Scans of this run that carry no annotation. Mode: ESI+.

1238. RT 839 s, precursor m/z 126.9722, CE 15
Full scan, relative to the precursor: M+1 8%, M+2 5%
125.916; 1.000

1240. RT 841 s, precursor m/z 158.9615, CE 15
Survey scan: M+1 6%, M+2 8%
145.076; 1.000
130.068; 0.768
136.022; 0.582
146.821; 0.531
113.963; 0.395

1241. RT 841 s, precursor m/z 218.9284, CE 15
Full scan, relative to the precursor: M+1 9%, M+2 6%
133.912; 1.000
132.908; 0.891
136.933; 0.729
174.126; 0.672
130.925; 0.656
168.925; 0.562
133.904; 0.500
118.920; 0.453
136.928; 0.400
141.012; 0.375

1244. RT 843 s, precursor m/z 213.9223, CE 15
170.080; 1.000
100.930; 0.871
120.083; 0.717
130.944; 0.717
101.940; 0.696
152.989; 0.696
204.859; 0.628
196.114; 0.565
133.927; 0.522
209.868; 0.522

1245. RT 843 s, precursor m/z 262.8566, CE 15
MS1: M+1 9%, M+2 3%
151.922; 1.000
133.913; 0.592
132.906; 0.456
150.914; 0.218
169.930; 0.122
173.930; 0.120
116.159; 0.103
149.905; 0.065
247.050; 0.065
126.873; 0.061

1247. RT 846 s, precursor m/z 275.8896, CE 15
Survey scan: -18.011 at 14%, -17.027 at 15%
149.905; 1.000
201.047; 0.979
195.911; 0.921
132.907; 0.700
133.912; 0.644
151.921; 0.621
167.920; 0.483
149.926; 0.423
150.915; 0.423
132.902; 0.397

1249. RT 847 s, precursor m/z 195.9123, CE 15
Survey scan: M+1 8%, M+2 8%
113.965; 1.000
108.908; 0.998
107.960; 0.892
176.993; 0.811
119.095; 0.757
176.057; 0.757
108.962; 0.729
121.873; 0.676
180.164; 0.648
135.971; 0.595

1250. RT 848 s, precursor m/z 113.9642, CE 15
108.120; 1.000

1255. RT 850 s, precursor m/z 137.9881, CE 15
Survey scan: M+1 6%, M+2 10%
136.029; 1.000
126.915; 0.909
109.984; 0.636
112.980; 0.473
113.880; 0.382
107.063; 0.345
118.875; 0.255

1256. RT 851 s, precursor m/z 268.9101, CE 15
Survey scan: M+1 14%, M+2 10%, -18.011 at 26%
149.906; 1.000
192.872; 0.708
150.917; 0.695
132.905; 0.640
148.922; 0.611
210.882; 0.414
230.881; 0.358
248.193; 0.293
182.911; 0.244
174.902; 0.236

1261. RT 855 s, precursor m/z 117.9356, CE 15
105.118; 1.000
112.210; 0.769
111.990; 0.667
104.197; 0.590
101.067; 0.385
107.373; 0.385

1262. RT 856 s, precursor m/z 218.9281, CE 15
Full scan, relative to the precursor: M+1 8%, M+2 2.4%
120.953; 1.000
151.923; 0.963
196.847; 0.523
107.061; 0.449
118.920; 0.361
170.997; 0.339
115.056; 0.266
118.063; 0.257
203.138; 0.257
117.058; 0.248

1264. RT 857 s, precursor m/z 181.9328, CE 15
127.895; 1.000
100.933; 0.842
141.081; 0.790
113.963; 0.737

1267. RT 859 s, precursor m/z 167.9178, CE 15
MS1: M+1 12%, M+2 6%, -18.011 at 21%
104.960; 1.000
149.906; 0.892
124.971; 0.865
123.952; 0.701
137.141; 0.648
113.960; 0.622
108.924; 0.595
128.126; 0.567
155.170; 0.540
125.119; 0.487

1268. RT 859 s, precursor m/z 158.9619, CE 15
135.046; 1.000
124.842; 0.500
115.059; 0.476
105.037; 0.420
132.939; 0.360
116.927; 0.280

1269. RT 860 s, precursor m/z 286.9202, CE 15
209.874; 1.000
227.887; 0.332
210.883; 0.200
228.884; 0.177
225.952; 0.109
212.871; 0.106
132.903; 0.103
229.870; 0.102
183.858; 0.101
228.894; 0.093

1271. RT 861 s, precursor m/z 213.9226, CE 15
152.921; 1.000
157.026; 0.787
156.904; 0.702
171.119; 0.596
165.988; 0.575
116.053; 0.553
134.898; 0.532
100.931; 0.511
134.941; 0.511
132.885; 0.468

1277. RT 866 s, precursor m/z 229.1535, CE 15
132.905; 1.000
150.914; 0.645
168.928; 0.276
102.038; 0.213
175.200; 0.191
151.904; 0.174
142.085; 0.173
151.914; 0.161
202.091; 0.156
112.955; 0.107

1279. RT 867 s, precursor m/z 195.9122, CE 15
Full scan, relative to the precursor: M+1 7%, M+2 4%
113.962; 1.000
119.057; 0.872
113.882; 0.810
128.108; 0.789
124.895; 0.644
161.860; 0.540
176.921; 0.498
113.966; 0.472
154.880; 0.457
119.004; 0.415

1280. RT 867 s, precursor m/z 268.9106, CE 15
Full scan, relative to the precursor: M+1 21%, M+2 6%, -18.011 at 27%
132.904; 1.000
210.879; 0.817
210.887; 0.744
192.869; 0.593
239.769; 0.374
166.934; 0.366
150.914; 0.333
184.887; 0.333
261.171; 0.325
133.912; 0.308

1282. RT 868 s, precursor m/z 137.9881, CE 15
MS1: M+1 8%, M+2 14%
132.972; 1.000
100.959; 0.650

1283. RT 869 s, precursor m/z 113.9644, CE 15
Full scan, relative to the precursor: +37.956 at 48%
114.284; 1.000

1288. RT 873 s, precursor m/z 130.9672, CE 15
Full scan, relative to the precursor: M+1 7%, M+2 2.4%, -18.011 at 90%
116.057; 1.000

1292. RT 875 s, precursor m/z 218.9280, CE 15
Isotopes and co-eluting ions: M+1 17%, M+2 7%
136.930; 1.000
133.913; 0.903
118.921; 0.846
150.915; 0.846
122.067; 0.719
201.794; 0.649
115.055; 0.578
138.964; 0.437
116.955; 0.409
132.908; 0.381

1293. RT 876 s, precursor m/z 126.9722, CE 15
113.964; 1.000

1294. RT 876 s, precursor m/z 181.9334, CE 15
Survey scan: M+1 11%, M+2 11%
128.061; 1.000
149.907; 0.667
124.051; 0.633
155.069; 0.558

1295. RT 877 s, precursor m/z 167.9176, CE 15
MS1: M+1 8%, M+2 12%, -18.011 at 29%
112.958; 1.000
159.088; 0.493
112.952; 0.433
115.058; 0.281
130.967; 0.281
113.963; 0.211
124.020; 0.211

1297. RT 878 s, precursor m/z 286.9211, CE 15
209.873; 1.000
227.885; 0.240
132.903; 0.177
185.834; 0.121
212.871; 0.121
172.858; 0.095
245.898; 0.094
129.902; 0.092
283.182; 0.090
211.871; 0.087

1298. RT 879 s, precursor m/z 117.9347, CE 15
116.573; 1.000

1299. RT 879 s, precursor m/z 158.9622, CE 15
115.052; 1.000
128.048; 0.517
145.280; 0.517

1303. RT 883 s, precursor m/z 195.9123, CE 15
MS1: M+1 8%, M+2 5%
105.987; 1.000
173.972; 0.833
118.919; 0.628
131.902; 0.551
103.142; 0.385
116.979; 0.295
112.903; 0.244
137.944; 0.218
161.839; 0.205
109.032; 0.179

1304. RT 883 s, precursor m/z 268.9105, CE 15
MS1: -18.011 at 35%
228.893; 1.000
198.931; 0.949
210.879; 0.808
212.874; 0.692
166.930; 0.513
132.903; 0.487
133.904; 0.474
156.895; 0.474
133.104; 0.436
149.905; 0.436

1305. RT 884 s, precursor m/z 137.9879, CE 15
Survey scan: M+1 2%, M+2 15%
116.924; 1.000
135.334; 0.447
114.373; 0.250

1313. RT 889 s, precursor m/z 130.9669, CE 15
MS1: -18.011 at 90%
106.065; 1.000

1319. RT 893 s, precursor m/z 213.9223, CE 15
150.914; 1.000
113.962; 0.926
168.922; 0.815
189.064; 0.611
132.904; 0.519
140.957; 0.407
176.109; 0.369
167.915; 0.352
204.838; 0.352
102.941; 0.315

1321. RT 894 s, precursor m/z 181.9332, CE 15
120.953; 1.000
133.013; 0.612
110.974; 0.482
167.821; 0.408
156.117; 0.389
129.972; 0.297
138.913; 0.278

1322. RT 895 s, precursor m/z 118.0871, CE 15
118.086; 1.000

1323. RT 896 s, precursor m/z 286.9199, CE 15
209.874; 1.000
227.887; 0.189
245.895; 0.141
210.872; 0.132
192.869; 0.130
196.905; 0.129
211.875; 0.120
228.219; 0.093
229.880; 0.090
210.881; 0.084

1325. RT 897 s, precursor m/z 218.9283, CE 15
133.911; 1.000
118.921; 0.796
187.837; 0.214
114.937; 0.203
172.101; 0.176
136.930; 0.176
149.906; 0.170
118.917; 0.152
176.916; 0.126
159.090; 0.121

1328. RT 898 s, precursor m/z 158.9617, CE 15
117.935; 1.000
113.114; 0.645
132.114; 0.467

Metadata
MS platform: Waters SYNAPT G2-S
